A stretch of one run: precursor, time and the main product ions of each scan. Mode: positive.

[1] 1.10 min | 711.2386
81.9339[2]
147.0605[2]
183.0844[6]
192.0526[2]
207.0327[2]
273.0685[5]
283.0846[2]
284.0896[2]
297.1691[2]
317.6720[2]
364.1118[17]
366.9022[2]
366.9899[2]
367.0658[2]
367.1205[100]
368.1245[13]
369.1188[4]
370.1312[3]
383.0836[2]
399.0486[3]
445.2034[2]
527.1640[3]
531.1262[2]
539.6745[2]
541.7134[3]
542.2423[2]
597.6212[2]
708.2651[2]

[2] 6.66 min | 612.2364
98.9743[16]
99.0456[16]
103.0367[13]
106.1059[14]
112.1222[13]
127.0346[22]
137.0759[17]
138.0564[17]
159.0614[22]
172.0958[28]
187.0634[45]
190.1069[100]
191.1109[15]
232.1180[17]
300.0237[15]
361.8226[17]
392.8820[15]
418.1660[13]
423.2075[13]
436.1836[12]
437.1821[14]
474.8427[18]
483.7930[17]
510.5422[13]
511.0865[17]
522.3064[14]
522.5793[16]
573.7455[17]

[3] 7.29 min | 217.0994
86.0135[100]
91.9743[64]
150.0114[83]
158.0112[51]
163.8536[54]
167.0074[59]
176.1128[64]
176.9405[60]
177.9719[46]
177.9931[56]
200.1262[58]
200.9577[83]
208.7802[53]
214.9245[53]

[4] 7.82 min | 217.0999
134.9154[59]
160.9804[73]
163.9868[64]
178.1984[67]
204.9736[59]
207.0619[67]
209.0831[70]
215.1255[100]

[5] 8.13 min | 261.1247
71.0107[35]
143.9964[30]
170.0209[29]
180.9484[30]
203.0350[32]
209.9649[31]
213.9172[38]
217.1137[34]
226.9475[42]
227.8329[27]
229.0603[46]
229.0814[40]
232.1310[27]
236.9501[38]
240.0855[33]
244.9299[28]
257.8708[35]
259.0586[32]
259.1124[32]
259.1493[100]

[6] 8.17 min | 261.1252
88.9944[40]
122.1628[39]
150.0093[36]
162.0019[42]
162.9304[43]
172.0350[40]
174.1167[39]
181.0683[38]
183.9130[35]
199.9605[36]
218.9350[39]
221.9327[38]
237.9400[45]
244.0640[33]
250.8959[38]
259.0667[44]
259.1523[100]

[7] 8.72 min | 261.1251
54.0092[76]
90.9312[100]
98.9565[65]
101.9768[64]
105.0058[78]
155.9640[78]
203.9854[91]
210.0737[89]
214.0415[65]
217.9519[80]
230.9187[100]
236.2205[73]
241.1867[69]
252.9807[100]
258.8487[65]
259.0633[69]

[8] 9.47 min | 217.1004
134.0099[5]
170.1988[7]
191.8094[8]
196.0779[6]
208.9524[6]
217.1015[100]

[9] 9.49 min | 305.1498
130.0652[56]
143.8764[72]
161.8953[69]
172.0557[56]
212.0630[58]
217.0483[67]
221.9669[73]
231.1546[86]
231.9360[81]
237.8814[55]
243.0604[83]
255.8951[70]
263.9149[83]
267.9055[66]
276.8829[62]
278.8071[55]
281.9176[55]
285.0901[77]
286.8301[81]
287.1572[58]
303.1205[100]
303.1525[58]

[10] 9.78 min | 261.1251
66.0663[54]
68.8782[51]
93.9258[84]
102.8530[53]
109.0995[57]
122.9736[75]
134.9983[59]
161.8878[68]
173.0257[63]
183.0878[72]
189.8660[66]
213.9920[53]
215.0969[65]
215.2166[84]
218.9438[66]
243.0294[79]
243.8866[65]
245.1470[60]
245.2374[57]
252.8731[53]
253.1232[100]
253.9059[62]
258.0840[56]
259.1146[51]
259.1466[57]

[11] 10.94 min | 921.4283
226.7815[87]
261.1527[64]
521.9010[42]
585.8651[49]
677.9863[37]
789.9938[42]
804.3479[63]
805.3351[100]
847.3699[65]
856.2226[50]
864.5185[48]
921.4339[32]

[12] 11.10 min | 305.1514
108.9082[71]
154.8942[67]
178.8703[94]
217.1124[71]
236.9120[71]
245.9325[59]
263.9105[59]
267.8139[67]
280.2809[57]
280.8043[67]
280.8910[86]
281.9150[100]
302.2474[60]

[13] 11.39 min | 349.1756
88.9735[68]
101.0562[83]
152.1053[88]
153.0617[62]
220.0285[63]
226.9732[62]
261.9960[58]
272.9949[72]
281.9027[68]
288.1256[78]
291.1301[82]
306.9299[82]
308.8647[58]
311.3128[67]
313.0240[77]
313.3689[100]
323.6877[73]
325.9979[73]
329.1066[62]
340.3620[73]
347.1850[47]

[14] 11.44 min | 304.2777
122.0839[86]
135.9341[100]
189.9455[69]
205.1183[74]
227.8950[78]
230.9519[82]
245.0970[78]
247.1704[84]
259.2106[92]
263.8984[80]
264.0625[88]
281.9197[71]

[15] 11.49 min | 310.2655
107.0080[54]
156.8873[100]
157.0921[94]
184.0128[61]
211.0414[73]
221.0754[63]
256.8801[63]
269.9752[52]
270.8425[66]
291.0017[72]
293.0595[52]
308.2432[54]

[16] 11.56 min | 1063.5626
181.0932[17]
194.1181[15]
256.8222[12]
271.1742[18]
273.1556[19]
287.1374[12]
305.1510[20]
306.1495[18]
384.1940[13]
385.1887[13]
449.2374[17]
451.2612[11]
454.2100[15]
467.2246[32]
498.2610[15]
499.2672[13]
553.3298[12]
567.3109[27]
568.3256[14]
599.3199[14]
625.2820[14]
678.3482[100]
679.3512[30]
680.3595[22]
682.3453[15]
931.4802[13]
933.5012[12]
1047.5370[12]

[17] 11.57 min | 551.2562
176.0415[33]
194.1213[54]
202.0766[36]
242.1240[30]
258.1221[32]
263.1217[32]
267.1782[34]
273.1332[30]
291.0793[32]
315.1509[46]
329.6559[37]
330.6540[35]
350.1699[32]
352.1840[47]
398.6944[44]
407.7025[30]
414.7414[39]
415.2280[46]
419.8154[30]
421.6830[31]
428.0318[37]
469.2208[32]
502.7511[44]
509.3911[47]
527.9661[32]
544.2629[100]
544.7739[35]
545.2878[32]

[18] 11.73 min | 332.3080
51.0195[36]
131.9490[30]
165.8980[31]
173.0594[35]
190.9120[44]
204.7960[35]
214.9243[43]
219.2674[36]
235.9051[30]
238.9074[33]
239.9730[33]
249.8212[34]
254.1116[30]
260.0087[45]
265.8923[40]
270.2797[100]
271.8745[43]
276.1873[30]
293.3620[47]
300.0817[30]
303.8794[36]
309.8973[53]
310.1006[39]
314.1232[30]
314.3041[45]
316.1336[35]
324.1569[30]

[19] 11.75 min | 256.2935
84.0352[42]
128.9530[40]
136.0083[35]
137.0945[32]
143.1110[43]
144.1701[28]
152.1079[43]
158.9634[28]
161.1263[32]
178.9289[35]
183.9102[28]
190.9260[48]
191.1901[32]
195.9159[65]
197.1472[32]
204.0051[32]
205.1581[32]
213.9235[100]
215.8973[28]
217.8641[35]
226.9464[38]
231.9296[20]
232.9312[32]
237.1819[28]
240.1870[20]

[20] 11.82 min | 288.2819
89.0527[23]
106.0876[23]
117.0866[26]
119.0307[22]
125.9067[24]
128.9535[24]
174.0642[23]
184.1857[31]
192.8895[23]
195.0433[33]
199.1003[22]
211.8634[26]
217.1923[27]
230.1635[31]
233.0045[28]
235.8569[32]
237.9032[23]
243.1134[27]
244.2506[25]
245.8583[22]
250.0706[25]
250.1052[31]
256.0100[28]
263.7037[22]
263.8653[30]
268.2606[100]
284.3046[29]
286.2735[89]

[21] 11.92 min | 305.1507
91.9741[84]
122.0811[98]
140.1077[72]
163.9503[63]
172.0946[84]
184.8882[86]
191.0413[77]
196.9822[86]
233.9284[89]
236.9243[70]
241.0874[88]
244.1908[75]
250.9646[79]
259.7874[95]
263.8990[79]
264.8937[100]
264.9164[82]
266.8311[68]
270.9532[67]
272.2094[68]
281.9093[68]
286.1054[75]
286.9174[67]
289.9020[82]
292.8305[98]
302.3029[84]
303.1291[77]
303.3038[68]

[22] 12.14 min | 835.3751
84.9407[90]
303.1441[74]
335.1129[86]
363.0418[80]
427.1792[100]
479.1577[80]
509.3949[76]
532.9758[88]
555.6443[100]
593.4572[78]
598.7393[84]
603.0816[78]
645.2574[76]
649.2324[78]
673.3744[90]
675.3694[76]
685.9990[76]
686.8176[76]
714.2038[70]
715.1136[76]
733.6641[80]
805.8339[72]
832.8947[88]
833.3911[54]

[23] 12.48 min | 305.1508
107.0840[71]
120.0185[65]
122.8654[84]
146.0932[53]
190.8683[49]
209.8659[47]
235.9085[53]
243.9144[49]
247.8750[44]
251.1762[44]
257.8697[53]
263.9005[100]
271.2354[68]
279.1827[46]
281.8830[52]
290.8995[65]

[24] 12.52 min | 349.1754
157.0570[6]
168.8491[5]
199.1392[6]
207.9643[5]
213.8580[7]
221.0426[5]
221.9846[5]
239.0339[6]
242.8897[6]
248.0222[6]
261.9415[6]
287.0323[5]
291.0692[5]
299.1967[5]
325.0215[6]
334.8621[8]
347.2487[5]
347.3117[5]
349.1803[100]

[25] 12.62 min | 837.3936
348.8747[57]
353.2700[62]
462.1594[57]
514.3080[100]
603.7030[87]
675.3489[59]
767.1226[57]
774.7821[78]
803.1473[68]
835.3712[48]
835.4155[87]

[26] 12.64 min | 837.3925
135.1234[71]
163.0677[50]
251.1640[53]
301.2250[53]
334.3203[63]
346.1649[100]
351.2367[54]
465.0663[53]
510.1298[58]
513.3101[93]
514.3127[43]
527.1504[51]
540.0918[68]
545.8887[65]
547.0519[49]
566.4564[50]
575.4973[67]
675.3644[40]
735.4847[63]
775.6100[65]
786.3952[67]
790.7380[50]
800.0841[51]
810.4085[56]
814.2148[54]
834.1462[33]
835.4139[43]

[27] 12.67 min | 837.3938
163.0577[47]
166.9231[45]
226.9484[56]
325.1085[39]
327.1033[60]
346.1579[52]
402.0090[38]
479.9753[53]
513.3140[100]
528.1461[35]
529.2856[41]
573.8325[38]
675.3472[39]
676.3720[37]
703.7245[42]
724.7454[36]
775.2226[36]
804.6965[38]
814.2722[53]
822.7224[42]
827.4390[39]
828.4011[36]
833.4729[47]
834.8870[52]
835.3919[38]

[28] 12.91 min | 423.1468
97.0688[87]
161.0961[68]
165.9727[62]
177.0069[62]
195.0987[70]
199.0944[63]
213.1050[66]
214.1522[62]
226.1019[63]
228.1145[63]
242.1382[100]
243.1370[63]
247.2112[62]
249.1175[62]
257.1160[76]
287.1334[65]
291.1849[63]
299.2826[69]
311.1817[73]
327.2034[77]
336.9744[65]
346.1741[69]
378.1730[66]
380.0099[79]
383.8919[73]
386.9279[65]
391.7427[70]
395.0153[61]

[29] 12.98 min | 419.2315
98.8970[88]
151.0368[71]
189.0988[82]
192.0718[73]
197.1361[86]
198.0930[100]
210.0823[98]
227.0605[75]
227.1238[89]
235.1602[73]
257.0872[70]
291.9562[73]
322.2633[91]
328.0211[71]
332.8656[71]
346.8779[77]
348.1060[75]
349.1912[86]
350.1850[75]
357.9937[84]
358.8302[73]
359.1470[93]
360.3172[89]
384.3404[89]
388.9781[86]
397.0272[70]
405.1948[82]
417.1813[86]

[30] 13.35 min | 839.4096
177.1708[7]
259.0789[7]
348.1836[7]
431.8737[7]
439.7683[6]
511.0002[6]
515.1298[7]
515.3157[7]
592.9534[7]
658.9553[9]
677.3764[7]
691.1752[7]
705.0583[11]
722.7562[6]
777.7543[7]
779.2926[7]
839.4217[100]

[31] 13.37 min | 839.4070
226.9601[61]
276.1576[54]
286.9910[52]
296.8632[52]
325.2148[55]
346.1141[54]
437.1675[55]
459.1774[64]
509.1480[54]
510.1814[67]
524.9651[58]
579.3406[81]
645.2627[58]
669.8104[83]
677.3814[100]
731.8917[52]
739.2330[51]
746.0998[86]
754.5776[72]
756.6402[54]
778.6535[55]
795.7186[52]
803.6378[57]
824.7526[74]
836.0860[54]
836.4428[58]
837.4207[43]

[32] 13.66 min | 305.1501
109.0515[17]
109.0993[13]
124.0351[16]
136.0376[12]
138.0527[12]
149.1350[16]
150.0529[22]
151.0562[13]
152.0685[15]
154.0680[12]
166.0929[16]
194.8732[14]
196.8286[15]
215.0294[12]
224.9865[18]
227.8827[11]
228.0149[12]
250.0982[15]
250.9519[12]
252.9644[13]
257.1985[11]
265.3020[13]
288.1019[12]
302.9538[11]
303.1302[100]
303.1848[11]

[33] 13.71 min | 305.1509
72.9215[18]
87.0725[19]
106.9889[30]
148.9599[22]
151.0392[25]
161.8342[21]
190.8789[25]
190.9504[24]
201.1832[26]
215.0234[31]
223.1035[22]
239.1503[18]
245.0778[22]
247.1636[17]
262.8598[19]
263.1342[17]
263.8934[20]
264.8899[26]
268.9087[18]
269.0561[22]
273.0472[19]
280.8674[21]
285.1465[18]
286.2028[29]
292.8336[17]
294.7919[22]
303.1367[42]
303.1902[100]

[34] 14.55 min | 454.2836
144.8542[9]
165.0582[11]
216.0623[8]
222.0021[8]
268.8310[9]
270.0431[7]
277.0016[7]
282.2798[8]
287.0690[8]
288.1221[10]
289.0621[10]
313.2712[100]
314.2691[31]
315.2742[8]
324.8883[9]
343.8850[9]
387.8948[8]
388.9736[7]
393.2342[13]
394.2494[10]
399.2705[7]
404.3653[8]
411.8520[7]
436.2026[8]
436.2812[18]
437.2855[7]
451.3127[8]
452.4720[9]

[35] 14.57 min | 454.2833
49.0653[5]
95.9502[5]
137.0850[4]
142.0271[7]
147.8229[5]
166.0570[4]
173.0186[4]
209.0044[4]
216.0591[4]
239.2372[4]
277.0348[6]
282.2768[8]
304.9906[5]
313.2722[100]
314.2762[19]
315.2769[7]
393.2358[7]
393.2841[5]
394.2531[4]
412.2560[4]
414.9315[5]
434.4626[4]
435.2262[4]
436.2847[16]
436.3541[5]
437.2838[7]
447.1364[5]
452.3643[4]

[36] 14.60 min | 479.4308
77.9708[27]
164.9102[27]
166.0906[34]
173.0728[32]
215.9149[32]
225.1435[29]
295.1721[27]
313.2741[24]
321.3284[41]
333.9595[25]
364.1394[25]
377.0049[27]
401.2980[27]
415.8084[27]
421.3591[36]
422.3485[24]
424.3874[25]
430.9400[26]
433.2243[56]
434.2580[44]
436.8229[26]
461.4314[75]
462.2627[26]
462.4510[42]
463.4355[56]
476.2764[100]
477.2712[39]
477.3415[39]

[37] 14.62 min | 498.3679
64.9884[16]
144.1057[14]
155.1398[13]
162.1310[15]
184.0721[36]
236.1472[100]
237.1498[19]
256.1403[14]
271.7011[12]
283.0003[13]
297.0044[18]
313.2700[25]
315.2642[12]
318.2930[12]
321.1971[12]
334.9132[12]
340.0614[16]
343.2068[13]
347.2080[12]
435.0693[13]
441.3648[15]
456.1892[16]
480.2883[17]
480.3663[21]
481.3794[16]
482.1002[13]
494.2726[14]
496.3622[40]

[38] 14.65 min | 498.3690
75.0340[12]
95.0885[13]
119.0847[13]
144.1031[22]
146.1002[15]
151.1471[15]
158.9639[12]
162.1114[23]
202.2321[16]
229.1464[12]
230.9789[15]
232.8855[16]
236.1483[100]
237.1485[14]
281.2214[16]
313.2751[25]
327.2813[14]
333.1958[14]
346.8590[13]
362.9208[14]
405.1584[14]
455.3472[15]
480.3629[25]
480.4229[19]
495.2061[12]
495.3877[13]
496.3527[58]
496.4514[13]

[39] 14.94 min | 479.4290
99.0634[18]
117.1424[17]
139.0872[17]
142.0321[16]
182.1571[17]
225.1570[16]
247.2407[17]
306.0104[17]
320.3094[17]
321.3235[52]
337.8700[18]
339.2883[100]
341.2001[29]
384.1648[20]
403.1701[17]
405.9003[16]
410.8192[16]
418.2145[17]
421.3658[24]
422.3582[27]
435.3261[19]
461.4265[71]
462.2979[43]
462.4232[34]
463.4330[23]
476.2358[23]
477.0527[18]
477.7268[16]

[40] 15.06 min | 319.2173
70.8946[36]
112.0398[36]
150.1332[45]
151.1519[51]
155.0577[41]
158.9632[55]
184.8584[37]
185.0343[33]
190.1263[33]
192.7700[34]
216.2072[43]
251.1285[35]
273.1329[44]
279.2022[39]
279.9244[48]
281.2379[32]
294.1261[36]
301.2119[100]
302.2059[39]
314.0350[32]
316.1619[32]
317.1678[63]
317.2023[69]

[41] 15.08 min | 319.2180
78.0885[6]
95.0904[5]
123.8775[6]
129.8540[5]
133.0946[6]
139.1081[5]
145.0579[5]
186.1080[6]
228.9023[5]
240.0840[6]
258.1506[5]
259.1685[5]
262.2246[7]
267.1758[6]
274.0514[7]
278.9030[5]
287.0387[5]
300.2265[6]
301.2145[18]
302.2124[8]
304.0841[9]
308.2563[6]
309.0430[6]
316.1619[5]
316.9516[5]
317.2114[8]
317.2897[10]
319.2223[100]

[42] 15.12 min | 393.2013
89.0580[5]
109.0993[5]
122.0634[5]
145.1082[5]
159.1212[5]
171.0022[8]
173.0724[5]
173.1064[5]
175.1445[9]
191.1815[5]
194.9342[5]
195.9164[5]
197.1389[5]
199.1027[5]
211.1592[6]
214.1760[5]
240.0561[6]
241.1577[6]
251.1762[5]
253.2025[7]
253.2302[5]
290.0847[5]
312.2175[6]
327.0910[5]
333.2390[5]
376.4439[5]
377.3141[12]
393.2063[100]

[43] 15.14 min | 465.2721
109.1014[78]
119.8592[58]
123.0374[73]
145.0987[72]
145.9534[69]
147.0496[67]
162.8157[56]
165.1605[78]
183.1467[59]
183.9151[100]
266.1130[58]
292.0782[66]
309.8343[69]
311.3847[91]
351.3250[56]
359.1012[78]
371.8781[81]
389.2249[56]
393.9946[56]
395.2202[89]
406.9991[70]
420.2188[63]
442.5401[66]
443.2225[66]
444.2497[63]
447.7722[83]
451.2197[59]
463.3538[56]

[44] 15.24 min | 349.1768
103.0590[100]
125.0014[64]
138.1149[85]
141.0850[82]
151.0372[77]
204.8363[55]
208.9559[83]
221.1434[53]
235.0962[62]
238.1179[58]
242.0747[62]
247.1768[65]
251.1543[65]
256.0385[71]
279.0898[59]
281.9032[59]
290.1534[85]
291.0593[79]
291.7966[83]
293.1275[62]
294.1199[58]
301.0175[88]
305.2103[71]
315.1371[82]
320.0283[64]
330.2673[70]
341.2260[73]
347.2712[59]

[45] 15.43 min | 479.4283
151.0366[17]
173.0777[20]
174.0295[16]
217.1974[17]
225.1412[17]
247.2326[17]
266.2526[18]
274.8724[17]
290.9568[16]
317.8061[18]
319.3040[20]
321.3252[65]
388.7223[18]
401.2215[17]
405.2021[18]
414.9842[17]
421.3630[52]
423.3664[31]
425.2645[17]
441.2895[16]
455.9800[16]
461.3679[18]
461.4260[100]
462.4327[67]
463.3066[16]
463.4212[17]
474.2781[16]
477.3476[21]

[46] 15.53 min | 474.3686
132.0748[11]
170.1160[15]
177.1284[13]
178.1019[11]
192.8669[13]
226.9523[11]
236.1483[100]
237.1495[11]
240.2538[12]
248.1380[11]
267.8693[16]
309.1517[15]
314.2751[14]
322.1498[13]
341.3137[13]
390.3135[11]
403.0818[17]
412.2643[11]
427.8669[11]
436.3608[13]
439.7892[12]
456.3597[10]
457.3680[20]
461.4091[9]
471.2924[8]

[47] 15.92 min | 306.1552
64.0882[12]
121.0301[13]
139.9287[16]
142.9586[13]
147.0835[12]
149.0219[70]
154.0829[16]
158.9633[16]
192.9139[14]
197.0549[12]
197.8940[13]
199.0549[22]
203.1985[15]
237.9457[12]
244.2719[19]
263.9100[24]
268.2638[13]
293.1441[14]
306.1595[100]

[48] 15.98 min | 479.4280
97.0412[19]
99.0613[19]
154.0482[22]
181.0892[22]
217.1124[22]
225.1409[64]
226.1417[21]
233.1376[19]
277.8205[22]
278.8964[22]
315.2708[25]
319.3053[19]
321.3198[35]
325.1934[19]
374.9050[24]
389.6609[20]
401.4091[20]
413.3519[22]
413.4976[19]
418.7636[19]
421.3560[58]
423.3763[29]
429.7915[19]
443.2938[22]
461.4242[100]
462.4297[31]
472.2605[21]
477.3953[23]

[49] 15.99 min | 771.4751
184.0649[91]
243.0321[65]
283.1404[82]
301.1412[88]
310.8376[68]
329.2510[68]
337.1382[74]
342.8044[100]
351.1833[65]
355.2194[72]
366.9053[90]
430.9233[90]
437.1676[72]
444.2414[72]
483.2757[61]
491.3027[75]
498.8978[63]
539.7567[77]
542.4976[77]
567.3076[67]
571.2919[75]
579.3887[72]
650.6230[65]
681.5391[61]
759.1445[98]
767.2712[70]
767.5041[61]

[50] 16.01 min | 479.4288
125.1048[19]
172.9544[14]
173.0800[13]
202.1015[19]
225.1401[16]
226.1413[15]
254.8668[15]
260.2137[13]
298.2600[12]
321.3137[15]
322.3240[22]
335.3128[16]
349.0264[17]
356.4163[13]
421.3564[21]
422.3996[19]
423.3760[22]
441.3008[26]
443.2929[21]
444.3370[14]
457.2934[16]
460.5339[12]
461.4248[100]
461.5125[12]
462.4285[43]
463.4275[35]
476.7860[12]
477.3284[19]

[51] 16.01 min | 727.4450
158.9629[6]
216.2448[6]
226.9518[6]
259.2481[7]
286.1924[7]
301.1390[9]
302.1356[6]
317.1176[7]
321.3422[6]
345.8544[6]
351.2349[6]
374.2994[7]
375.1123[8]
456.7190[7]
509.4121[6]
520.0507[6]
530.8359[8]
575.8382[7]
585.4926[6]
642.0248[9]
653.1219[8]
686.4391[4]
688.1265[10]
698.3295[6]
718.1123[6]
723.4987[7]
725.3950[7]
727.4559[100]

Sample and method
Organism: Peltigera hymenina (lichen)
Mass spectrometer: maXis
Extract: 50:50 acetonitrile/water
Material: lichen surface scrape
Method: UHPLC C18, Maxis Q-TOF, positive ESI
Dataset: Peltigera sp Lichen Average Surface Scrape
